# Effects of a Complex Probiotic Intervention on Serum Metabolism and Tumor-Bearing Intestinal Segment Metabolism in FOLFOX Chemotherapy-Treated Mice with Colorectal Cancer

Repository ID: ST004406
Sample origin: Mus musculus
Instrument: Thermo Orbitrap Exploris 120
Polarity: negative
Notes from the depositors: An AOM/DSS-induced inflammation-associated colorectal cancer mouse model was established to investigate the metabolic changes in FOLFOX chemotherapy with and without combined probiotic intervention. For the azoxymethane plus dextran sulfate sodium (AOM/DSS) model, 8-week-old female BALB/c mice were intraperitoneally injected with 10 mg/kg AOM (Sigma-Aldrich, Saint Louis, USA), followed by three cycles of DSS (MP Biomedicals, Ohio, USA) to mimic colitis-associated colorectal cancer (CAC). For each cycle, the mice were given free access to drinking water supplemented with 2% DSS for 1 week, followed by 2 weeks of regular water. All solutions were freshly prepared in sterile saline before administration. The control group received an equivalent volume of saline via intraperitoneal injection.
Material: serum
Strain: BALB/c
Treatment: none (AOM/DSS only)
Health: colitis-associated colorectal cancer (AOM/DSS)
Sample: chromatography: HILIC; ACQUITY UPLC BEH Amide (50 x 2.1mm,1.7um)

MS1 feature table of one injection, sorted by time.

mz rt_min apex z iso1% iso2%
288.908 5.20 2.0e4 - - -
292.890 5.21 1.3e5 - - -
210.931 5.21 5.0e4 - - -
308.854 5.21 3.4e4 - - -
316.846 5.21 2.9e4 - - -
293.890 5.21 2.8e4 - - -
315.848 5.21 2.8e4 - - -
386.831 5.21 2.6e4 - - -
360.933 5.21 2.5e4 - - -
194.920 5.21 1.9e4 - - -
256.960 5.22 3.5e4 - - -
88.988 5.28 1.5e5 - - -
337.897 5.28 3.3e4 - - -
286.910 5.30 3.9e4 - - -
500.903 5.30 1.9e4 - - -
254.960 5.35 3.3e4 - - -
336.898 5.36 1.5e5 - - -
516.877 5.36 2.2e4 - - -
338.895 5.39 2.3e4 - - -
538.860 5.41 2.5e4 - - -
417.904 5.41 2.2e4 - - -
522.885 5.47 2.0e4 - - -
418.901 5.48 6.6e4 - - -
335.901 5.48 3.6e4 - - -
252.883 5.48 2.1e4 - - -
434.874 5.53 3.5e4 1 26 32
254.881 5.53 2.5e4 - - -
440.884 5.60 2.3e4 - - -
456.856 5.61 3.3e4 1 28 -
94.980 5.65 2.2e5 - - -
89.024 5.65 1.8e5 - - -
141.016 5.66 3.4e5 - - -
112.987 5.68 1.7e5 - - -
437.849 5.68 2.2e4 1 40 -
255.239 5.83 2.0e4 - - -
